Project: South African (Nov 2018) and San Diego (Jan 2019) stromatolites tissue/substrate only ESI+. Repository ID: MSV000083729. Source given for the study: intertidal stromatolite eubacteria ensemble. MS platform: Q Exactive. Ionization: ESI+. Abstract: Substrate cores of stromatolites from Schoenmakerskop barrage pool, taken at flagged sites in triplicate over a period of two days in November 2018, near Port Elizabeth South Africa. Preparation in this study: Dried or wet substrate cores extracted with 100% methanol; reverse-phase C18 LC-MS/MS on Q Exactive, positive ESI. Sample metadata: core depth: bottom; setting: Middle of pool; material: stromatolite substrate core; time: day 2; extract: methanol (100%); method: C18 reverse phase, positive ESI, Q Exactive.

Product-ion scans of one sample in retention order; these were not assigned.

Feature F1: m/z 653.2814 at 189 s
     mass    I(rel)
===================
 653.2791         9
 561.2287         6
 543.2228        17
 525.2171         6
 518.4552         5
 463.2610         9
 461.1458        18
 445.2594         8
 443.2386         4
 443.1359        22
 425.2278         4
 419.2373         6
 363.1796        15
 341.0516        78
 335.2579         8
 335.2194       100
 317.2090         7
 309.1672         4
 249.0046        19
 235.1315        28
 230.9934        51
 149.0207         8
 115.0366        60

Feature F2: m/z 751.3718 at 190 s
     mass    I(rel)
===================
 751.3727       100
 497.2684        11
 277.0888        33
 188.8000         7
 137.8942         7
 107.9572         5

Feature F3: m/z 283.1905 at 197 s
     mass    I(rel)
===================
 283.1882        89
 265.1803        24
 247.1690        33
 229.1585        20
 201.1637        22
 179.1066        21
 167.1067        12
 161.0963        32
 149.0964        16
 145.1015        17
 141.0909        25
 135.0806        12
 133.1015        19
 131.0855        35
 127.0753        17
 123.0804        15
 121.1012        25
 119.0855        16
 113.0961       100
 107.0855        35
 105.0699        15
  99.0803        25
  97.0647        14
  95.0855        20
  93.0699        20
  91.0543        16
  81.0700        31
  79.0545        20

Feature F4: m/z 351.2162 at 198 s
     mass    I(rel)
===================
 351.2145       100
 333.2059        12
 308.2901         4
 243.1389         6
 205.1230         4
 161.0960         5
 159.1175         5
 159.0808         5
 155.0856         4
 149.0962         5
 147.0798         6
 145.1017         5
 129.0701         5
 123.0810         5
 121.8935         4
 121.1005         4
 119.0855         6
 117.0697         6
 109.0646         9
 107.0857         8
 107.0493         5
 105.0700        11
  99.0810         5
  97.0646         3
  93.0700         5
  91.0542        10
  81.0700         8

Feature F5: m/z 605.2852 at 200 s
     mass    I(rel)
===================
 605.2858       100
 505.1951         3
 369.1953        10
 353.2003        12
 351.1844        17
 346.2396         3
 333.1729        10
 311.0646         6
 293.0546        10
 269.1069         3
 258.1213         2
 241.1109         6
 217.0387         5
 203.0224         4
 191.0222         7
 149.0124        13
 131.0016         7
  96.1093         2

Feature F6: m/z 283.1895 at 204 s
     mass    I(rel)
===================
 283.1877       100
 265.1783         7
 247.1694        18
 229.1581         6
 219.1740         7
 201.1628         9
 159.1169         5
 149.0960         6
 145.1005         5
 137.0591         4
 135.1165         7
 135.0803         8
 133.1010         4
 131.0854        11
 125.0959         4
 121.1010        12
 119.0854         6
 117.0696         7
 113.0957         6
 111.0442         6
 107.0855         8
 105.0699         6
  99.0807         5
  95.0855         8
  93.0697        11
  91.0541         5
  81.0700         6
  79.0544         7

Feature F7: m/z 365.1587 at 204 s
     mass    I(rel)
===================
 365.1555       100
 347.1507         8
 333.1690         6
 329.1431        11
 308.6977         5
 295.0874         7
 273.3362         5
 267.0901        34
 253.0743        10
 249.0795        38
 237.0793         8
 199.0646        12
 191.8127         5
  88.8834         5

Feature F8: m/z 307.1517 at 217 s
     mass    I(rel)
===================
 307.1516       100
 293.1555         3
 289.1784         5
 271.1711         3
 269.2767         3
 269.1000         3
 230.9423         3
 206.0167         3
 171.1176         3

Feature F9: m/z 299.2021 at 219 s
     mass    I(rel)
===================
 299.2035       100
 281.1908        36
 239.1801        14
 229.1225        22
 215.1440        13
 197.1323        16
 187.1117        28
 185.1328        20
 185.0962        19
 183.1170        19
 171.1174        17
 169.1016        20
 157.1019        31
 155.0864        13
 145.1011        16
 143.0860        30
 141.0701        16
 133.1014        17
 131.0856        26
 129.0700        30
 119.0857        19
 117.0699        19
 107.0854        16
  95.0856        20
  93.0700        17
  91.0542        16
  81.0701        20
  79.0545        18

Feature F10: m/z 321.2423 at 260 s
     mass    I(rel)
===================
 321.2405        67
 305.2278         7
 303.2319       100
 275.2374        27
 257.2258         6
 239.2852         5
 205.1236        10
 179.1437         7
 163.1121        10
 145.1013         5
 143.0706        12
 135.1171         8
 133.1013         6
 109.1013         9
 100.0614         5
  99.9161         5
  93.0700         7
  81.0700         7

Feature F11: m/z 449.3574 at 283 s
     mass    I(rel)
===================
 449.3567       100
 431.3465        40
 429.3402         4
 354.8628         3
 282.3202         4
 239.1570        25
 238.1545        38
 237.1527        28
 236.1506        17

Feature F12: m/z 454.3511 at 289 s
     mass    I(rel)
===================
 454.3505        41
 367.2820       100
 351.2869        31
 313.2738        38
 282.2793         4

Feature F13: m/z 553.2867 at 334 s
     mass    I(rel)
===================
 553.2872       100
 535.2253        14
 525.2839         3
 525.2478         3
 509.2560        11
 465.2273         4
 409.2381         3
 409.0388         2
 207.1319         2
 185.0760         3
 184.0737        13
  95.1102         2
  85.0230         2
  75.9578         2

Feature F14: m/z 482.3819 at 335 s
     mass    I(rel)
===================
 482.3819        36
 395.3132       100
 379.3184        31

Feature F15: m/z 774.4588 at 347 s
     mass    I(rel)
===================
 774.4581       100
 756.4424         8
 644.3929        32
 626.3845         8
 469.0334         6
 432.2545        44
 235.1307        12
 121.0174         4
  95.9529         4

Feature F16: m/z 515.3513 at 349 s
     mass    I(rel)
===================
 515.3544       100
 497.4036        17
 237.1527        14
 236.1497        29
 219.9317         2
 161.2120         2
  78.0013         2

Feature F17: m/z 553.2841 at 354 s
     mass    I(rel)
===================
 553.2839       100
 535.2292        15
 525.2892        11
 497.2959         4
 452.2641         6
 437.2340         4
 139.9794         2

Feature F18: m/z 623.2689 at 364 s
     mass    I(rel)
===================
 605.3974        22
 605.2691        62
 573.2480        24
 550.2213        17
 546.2238        20
 545.2594       100
 518.2311        11
 503.3158        23
 503.0460         7
 499.2083        13
 485.2369         7
 419.6949         6
 360.7159         6
 295.1683         8
 164.9204        11
 146.0289         6
 142.9385        11
  84.0296         6

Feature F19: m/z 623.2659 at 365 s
     mass    I(rel)
===================
 623.2583       100
 605.3899        45
 605.2618        42
 587.3861         7
 582.4393         6
 573.2372        11
 550.2196        11
 549.3305        10
 546.2274        14
 545.2496        53
 529.2172        10
 503.3172        13
 499.2123        16
 459.2202         8
 297.7869         6
 295.1660        14
 280.9948         6
 164.9201        10
 163.0034         5
 142.9393         9

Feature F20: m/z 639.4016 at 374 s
     mass    I(rel)
===================
 639.4018       100
 621.3859        13
 581.3625        16
 563.3482        10
 547.3411         5
 545.3345         3
 533.3184         3
 529.9567         2

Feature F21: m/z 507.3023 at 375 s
     mass    I(rel)
===================
 507.3021        78
 237.0108        14
 194.9997        24
 164.9888         6
 122.9779         4
  97.0285       100

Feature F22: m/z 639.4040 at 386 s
     mass    I(rel)
===================
 639.4026       100
 621.3901         8
 609.3913        82
 591.3774        15
 581.3563        17
 579.2591        25
 566.2516        18
 517.3306         7
 493.2244        14
 439.1956         5
 409.2108         7
 379.2263         7
 366.2175         8
 339.1931         6
 274.8846         6
 224.0368         6
 173.0571         6
 109.0261         6

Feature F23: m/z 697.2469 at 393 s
     mass    I(rel)
===================
 697.2487       100
 669.2514        12
 665.2174         9
 609.2109         7
 607.2194        10
 606.2081         6
 605.1994         6
 519.1627        11
 485.8740         5
 462.9787         5
 258.2945         5

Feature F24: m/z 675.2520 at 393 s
     mass    I(rel)
===================
 675.2548        44
 643.2287        59
 616.2477        28
 615.2392        32
 601.2217         5
 588.2551        33
 587.2241        30
 571.2310        16
 557.2401       100
 553.2186         4
 529.2231         6
 525.2157         9
 517.2249         5
 515.2067        19
 514.1833         5
 513.1761        14
 470.1923         6
 469.1857        16
 443.2073         5
 442.2007         8
 428.1840         7
 414.1707         4

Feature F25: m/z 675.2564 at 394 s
     mass    I(rel)
===================
 675.2574        39
 643.2313        57
 616.2472        31
 615.2429        29
 601.2165         5
 588.2543        31
 587.2236        26
 571.2322        11
 557.2396       100
 525.2138         7
 517.2222         5
 515.2028        14
 514.1791         5
 513.1748        12
 469.1872        16
 443.2079         5
 442.1996         9
 428.1866         8

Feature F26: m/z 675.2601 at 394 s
     mass    I(rel)
===================
 675.2679        30
 643.2368        48
 616.2474        32
 615.2448        30
 588.2578        27
 587.2247        17
 571.2310        11
 557.2398       100
 525.2130         6
 515.2060         9
 514.1801         5
 513.1780        12
 470.1903         5
 469.1885        18
 442.2001         9
 428.1838         8

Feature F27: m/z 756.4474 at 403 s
     mass    I(rel)
===================
 756.4482       100
 733.7886         2
 522.8105         2
 517.3148         4
 501.3224         4
 483.3088         3
 432.2538        11
 363.7095         2
 347.1828        30
 321.3114         2
 317.1708         4
 296.3114         2
 295.0459         2
 216.9720         2
 156.1660         2
 140.0688         3
  82.0501         2

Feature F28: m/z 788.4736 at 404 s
     mass    I(rel)
===================
 788.4738       100
 644.3949        50
 432.2541        49
 389.2683         3
 379.2090         6
 235.1309         7
 184.0732         3
 167.0679         3

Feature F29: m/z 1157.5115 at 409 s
     mass    I(rel)
===================
 609.2710       100
 591.2647        16
 559.2379         4
 549.2523         7
 531.2397        10
 515.2450         6

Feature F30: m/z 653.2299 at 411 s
     mass    I(rel)
===================
 653.2322        16
 621.3643         4
 621.2720         8
 603.1996        12
 593.2142       100
 589.2475         5
 577.2204        13
 575.1998        26
 565.2113         5
 561.2501         8
 537.2222        15
 531.2127         5
 520.1848         8
 498.2042         6
 497.1950         6

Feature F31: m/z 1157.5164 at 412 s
     mass    I(rel)
===================
 944.7894         7
 926.5007         5
 816.6551         7
 811.6324         5
 657.4603         5
 609.2723       100
 591.2621        11
 549.2464         9
 531.2374        13
 377.1869         5
 325.1666         6
 313.6899         5
  88.9783         4

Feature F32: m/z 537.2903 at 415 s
     mass    I(rel)
===================
 537.2919       100
 522.2626         4
 509.2953        28
 508.2485         4
 494.2674         1
 449.2345         2
 437.2715        13
 436.2665         1
 435.2152         1
 422.2454         4
 421.2389         2
 409.2393         1
 407.2236         2

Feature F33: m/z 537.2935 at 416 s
     mass    I(rel)
===================
 522.2629        14
 509.2954       100
 508.2469         6
 481.2585         7
 449.2358         7
 437.2731        46
 422.2472        19
 407.2235         9
 393.2077         5
 361.8180         6
 229.9675         5
 105.9212         6

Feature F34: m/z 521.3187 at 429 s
     mass    I(rel)
===================
 521.3187        50
 251.0265        13
 194.9999        16
 111.0442       100
  83.0495         4

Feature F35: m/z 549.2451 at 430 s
     mass    I(rel)
===================
 549.2501       100
 531.2413         2
 521.2549        32
 503.2418         3
 493.2594         7
 461.1960         2
 449.2266         2
 447.2184         2
 433.2007         3
 421.2410         7
 420.2335         2
 133.0649         2
 120.0892         5
 119.0858        13

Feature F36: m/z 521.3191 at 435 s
     mass    I(rel)
===================
 521.3187        58
 251.0263        12
 194.9999        16
 111.0442       100
  83.0494         5

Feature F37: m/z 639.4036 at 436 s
     mass    I(rel)
===================
 639.4002       100
 581.3611        34
 533.3260         5
 489.2954         4
 475.2741         4
 400.1872         4

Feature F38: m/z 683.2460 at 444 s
     mass    I(rel)
===================
 683.2446        10
 651.2211        29
 623.2260         5
 599.0398         4
 595.2292       100
 591.1965        12
 547.2095         7
 501.2272        12

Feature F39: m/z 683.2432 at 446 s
     mass    I(rel)
===================
 683.2479        11
 651.2186        41
 633.2022         8
 595.2305       100
 591.1986        10
 501.2281        11
 211.2116         6
 129.1680         5
 113.9450         5
  97.9407         6

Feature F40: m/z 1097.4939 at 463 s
     mass    I(rel)
===================
 549.2502       100
 521.2551        23
 503.2450        21
 476.2216        15

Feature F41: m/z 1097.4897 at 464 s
     mass    I(rel)
===================
 967.8802         4
 672.1716         5
 549.2501       100
 521.2546        29
 503.2466        21
 476.2232        20
 461.2039         6
 368.8383         5
 291.2052         5
 191.1670         4

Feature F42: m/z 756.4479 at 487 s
     mass    I(rel)
===================
 756.4481       100
 738.4406         1
 626.3854        11
 608.3740         2
 596.3765         1
 594.3578         7
 576.3474         1
 566.3643         1
 444.2547        10
 430.2374         1
 416.2242         1
 371.2559         1
 335.1830         2
 246.0918         1
 205.1203         4
 204.0820         1
 153.0522         2

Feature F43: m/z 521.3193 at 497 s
     mass    I(rel)
===================
 521.3188        59
 251.0255        12
 195.0000        15
 111.0442       100

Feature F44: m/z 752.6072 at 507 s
     mass    I(rel)
===================
 752.6061       100
 534.3373         5
 516.3885        40
 498.3807        26
 488.3588        17
 470.3485        12
 454.3875         8
 252.1445        89
 131.0308         4
 118.0864        30
 113.0404         4
 113.0199         5

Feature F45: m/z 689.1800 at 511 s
     mass    I(rel)
===================
 689.1810        77
 671.1708       100
 639.1422        14
 621.1356        11
 611.1462        15
 595.1525        16
 566.1157         6
 565.1429        11
 503.2430         6
 484.2218         6
 483.2180         9
 310.8959         5
 222.1236         5

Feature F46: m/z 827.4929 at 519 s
     mass    I(rel)
===================
 827.4924       100
 657.3323         7
 567.3362         5
 510.2576         7
 509.3027         4
 397.1742        13
 382.6695         4
 320.0856         4
 311.1373        11
 236.0022         4
 188.0686         6
 187.8269         4
  75.9460         3

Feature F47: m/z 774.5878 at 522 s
     mass    I(rel)
===================
 774.5901        45
 712.5833         7
 687.5189        20
 657.5141         5
 653.5119       100
 545.5691         6
 477.2633         5
 417.2973        20
 389.2663         8
 275.2812         5
 269.0764         6
 236.1478         6
 184.0734        25
 140.0681        70
 117.8764         4

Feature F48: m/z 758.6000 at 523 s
     mass    I(rel)
===================
 758.5911        61
 684.5488        21
 671.5233       100
 433.2496         4
 184.0734        23
 113.0599         4
  85.0288         5

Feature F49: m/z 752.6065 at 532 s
     mass    I(rel)
===================
 752.6051       100
 583.9785         7
 516.3899        54
 498.3808        27
 488.3596        18
 470.3444        13
 252.1445        85
 216.1256         6
 179.2020         5
 118.0865        30

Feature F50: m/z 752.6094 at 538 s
     mass    I(rel)
===================
 752.6058       100
 516.3903        41
 498.3753        13
 488.3545         7
 470.3490        11
 413.6936         5
 252.1441        64
 118.0865        22
  75.0259         4

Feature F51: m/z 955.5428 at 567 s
     mass    I(rel)
===================
 677.2455        29
 645.2220        68
 627.2106        99
 609.1958        10
 595.1813         8
 572.1897        81
 567.1871        13
 564.2117         6
 555.1876       100
 551.1938         9
 550.1771         7
 532.9058         6
 529.5652         7
 523.1559        39
 513.1769        81
 299.1379         7
 201.0406         5
 151.1005         6
